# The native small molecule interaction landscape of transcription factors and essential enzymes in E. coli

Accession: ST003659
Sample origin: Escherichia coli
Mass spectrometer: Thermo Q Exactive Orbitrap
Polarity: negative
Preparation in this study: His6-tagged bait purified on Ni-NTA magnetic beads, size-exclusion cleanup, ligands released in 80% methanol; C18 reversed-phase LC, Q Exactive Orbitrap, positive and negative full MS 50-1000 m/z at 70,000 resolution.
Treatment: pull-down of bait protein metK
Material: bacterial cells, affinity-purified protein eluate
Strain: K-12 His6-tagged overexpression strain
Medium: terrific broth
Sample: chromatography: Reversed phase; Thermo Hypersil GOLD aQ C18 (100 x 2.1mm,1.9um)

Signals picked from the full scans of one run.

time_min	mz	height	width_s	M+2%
1.15	613.297	5.5e5	10	-
1.15	864.715	5.3e5	13	-
1.15	368.383	5.1e5	16	-
1.15	348.387	4.5e5	15	-
1.15	692.781	4.2e5	15	-
1.15	449.843	3.1e5	20	-
1.15	845.221	2.6e5	8	-
1.15	608.788	2.3e5	14	-
1.15	984.172	2.2e5	7	-
1.15	1076.642	2.1e5	10	-
1.15	800.721	2.1e5	12	-
1.15	335.397	1.8e5	14	-
1.15	906.685	1.8e5	13	-
1.15	580.311	1.7e5	10	-
1.15	323.882	1.6e5	16	-
1.15	838.389	1.5e5	9	-
1.15	330.880	1.4e5	28	-
1.15	586.816	1.2e5	15	-
1.17	206.949	1.6e6	25	-
1.17	401.369	7.3e5	14	-
1.17	387.877	2.9e5	15	-
1.17	429.846	2.0e5	19	-
1.17	227.947	1.6e5	15	-
1.17	381.879	1.5e5	9	-
1.17	246.942	1.5e5	16	-
1.19	162.959	1.4e7	26	1
1.19	188.938	3.7e6	26	-
1.19	436.844	3.3e5	27	-
1.19	354.892	2.4e5	15	-
1.19	482.829	1.8e5	19	-
1.19	389.876	1.7e5	15	-
1.19	293.919	1.4e5	14	-
1.19	135.065	1.2e5	69	-
1.21	165.040	5.2e5	24	-
1.21	277.924	2.7e5	19	-
1.21	343.896	2.1e5	19	-
1.21	187.954	1.7e5	20	-
1.21	359.891	1.7e5	13	-
1.21	211.952	1.5e5	16	-
1.21	237.931	1.3e5	16	-
1.21	378.885	1.2e5	11	-
1.21	230.927	1.2e5	20	-
1.25	370.872	3.4e5	30	-
1.25	171.959	1.8e5	19	-
1.27	304.900	2.0e5	31	-
1.29	202.952	1.2e6	24	-
1.29	272.921	3.8e5	28	-
1.29	376.864	3.3e5	23	-
1.29	384.875	1.5e5	18	-
1.31	284.867	1.2e5	31	-
1.47	178.902	1.3e5	54	-
1.49	200.092	2.2e5	21	-
1.49	177.076	1.7e5	27	-
1.53	214.108	1.4e5	16	-
3.41	198.040	3.7e5	14	-
3.49	170.081	5.6e5	19	-
3.49	277.129	3.6e5	17	-
3.49	126.091	2.3e5	17	-
3.49	168.029	2.1e5	18	-
3.60	152.034	3.3e5	14	-
3.70	228.123	3.5e5	9	-
3.87	335.171	1.3e5	12	-
4.02	130.050	2.8e5	429	-
4.07	184.097	6.8e5	22	-
4.09	140.107	2.1e5	22	-
4.22	243.160	2.0e5	6	-
4.47	198.113	1.2e5	9	-
4.66	228.160	1.2e5	6	-
4.81	193.099	1.3e5	6	-
5.07	154.946	5.4e5	237	-
5.13	172.957	9.9e5	254	-
5.22	242.176	1.3e6	6	-
5.22	133.013	1.8e5	191	-
5.24	170.978	2.8e5	249	-
5.32	216.853	4.2e5	20	-
5.36	120.065	2.5e5	432	-
5.38	133.068	1.3e5	6	-
5.47	192.910	2.8e5	103	-
5.49	194.905	5.6e6	108	-
5.49	195.905	9.0e5	60	3
5.49	272.883	7.8e5	46	-
5.49	196.902	2.2e5	46	-
5.53	133.068	2.2e5	16	-
5.55	311.186	1.3e5	8	-
5.64	165.040	1.1e6	108	-
5.66	166.039	1.2e5	102	-
5.78	228.931	1.2e5	34	-
5.81	162.959	1.5e5	34	-
5.89	159.084	7.1e5	17	4
6.02	167.052	2.0e5	103	-
6.08	157.122	1.5e6	15	-
6.33	227.165	2.5e5	9	-
6.33	294.831	1.8e5	62	-
6.35	216.853	6.1e5	66	-
6.48	240.870	1.0e6	59	-
6.48	234.872	6.2e5	59	-
6.48	118.926	3.2e5	124	-
6.50	293.175	8.6e5	10	-
6.52	171.138	7.6e5	15	-
6.52	114.933	2.8e5	82	-
6.52	309.170	1.6e5	10	-
6.54	117.927	1.1e6	124	-
6.54	238.869	7.1e5	59	-
6.54	237.871	6.5e5	59	-
6.54	242.872	3.9e5	59	-
6.54	236.870	3.9e5	59	-
6.54	239.871	3.9e5	59	-
6.54	273.883	1.7e5	70	-
6.66	355.204	1.6e5	6	-
6.71	316.191	2.8e5	6	-
6.71	185.154	2.4e5	11	-
6.71	313.238	1.9e5	6	-
6.77	221.121	2.0e6	5	4
6.79	217.853	1.4e5	64	-
6.81	164.894	3.8e5	103	-
6.85	199.169	2.1e6	10	-
6.85	158.892	3.6e5	103	-
6.85	161.912	2.5e5	92	-
6.85	447.134	1.6e5	7	-
6.87	318.207	3.9e6	6	-
6.87	193.071	1.1e6	7	5
6.87	156.894	5.5e5	103	-
6.87	418.132	2.6e5	5	-
6.89	279.917	4.0e5	6	-
6.89	270.207	2.2e5	7	-
6.91	444.972	1.6e5	5	-
6.91	281.143	1.2e5	11	-
6.93	412.966	2.2e5	7	-
6.93	125.899	1.5e5	44	-
6.93	368.976	1.4e5	6	-
6.93	277.144	1.4e5	9	-
6.95	160.892	6.3e5	105	-
6.99	213.185	5.1e5	9	-
7.01	159.893	5.7e5	103	-
7.01	299.259	1.9e5	7	-
7.01	355.285	1.5e5	7	-
7.04	121.065	5.2e5	17	-
7.04	494.969	1.9e5	6	-
7.04	163.075	1.3e5	53	-
7.08	162.892	9.2e5	103	-
7.10	339.290	1.2e5	7	-
7.14	227.201	1.0e7	5	1
7.16	161.893	3.6e5	102	-
7.16	341.280	1.7e5	5	-
7.18	184.983	1.3e6	5	-
7.18	123.901	4.1e5	101	-
7.18	346.238	4.0e5	5	-
7.20	226.181	3.6e5	10	-
7.22	361.205	2.4e5	5	-
7.22	120.995	1.6e5	5	-
7.24	297.152	3.2e6	7	2
7.26	265.147	1.1e8	6	4
7.26	239.059	4.9e6	7	9
7.26	223.028	2.8e6	6	-
7.26	648.418	1.6e6	5	-
7.26	365.072	1.4e6	6	6
7.26	240.058	6.9e5	6	-
7.26	224.027	3.7e5	6	-
7.26	594.962	2.8e5	5	-
7.26	225.024	2.8e5	7	-
7.26	408.206	2.4e5	6	-
7.26	553.284	2.3e5	5	-
7.26	253.217	1.9e5	7	-
7.26	305.140	1.5e5	6	-
7.26	452.232	1.4e5	6	-
7.26	445.258	1.3e5	6	-
7.26	466.247	1.2e5	6	-
7.28	241.217	3.3e6	7	-
7.28	409.259	2.6e5	5	-
7.28	671.441	2.4e5	7	-
7.28	439.112	2.1e5	8	-
7.32	397.332	1.4e5	6	-
7.34	134.893	2.1e6	105	-
7.34	265.108	1.4e6	5	-
7.34	194.905	1.1e6	13	-
7.34	321.174	1.0e6	5	-
7.34	136.890	6.7e5	102	-
7.34	385.165	4.8e5	5	-
7.34	145.049	4.5e5	7	-
7.34	431.171	3.4e5	5	-
7.34	272.883	3.4e5	6	-
7.34	228.966	2.9e5	31	-
7.34	135.893	2.4e5	106	-
7.34	178.843	2.4e5	72	-
7.34	180.841	2.4e5	64	-
7.34	119.049	2.1e5	5	-
7.34	453.285	1.4e5	6	-
7.34	125.899	1.4e5	19	-
7.36	165.073	2.1e5	29	-
7.36	279.232	1.9e5	7	-
7.36	271.227	1.9e5	11	-
7.36	497.311	1.6e5	5	-
7.38	541.338	1.4e5	6	-
7.40	311.168	4.9e6	8	5
7.42	309.174	5.3e5	5	-
7.42	279.163	2.2e5	6	-
7.42	381.337	1.9e5	6	-
7.44	267.232	1.7e5	8	-
7.44	148.076	1.7e5	444	-
7.46	255.232	9.2e7	5	1
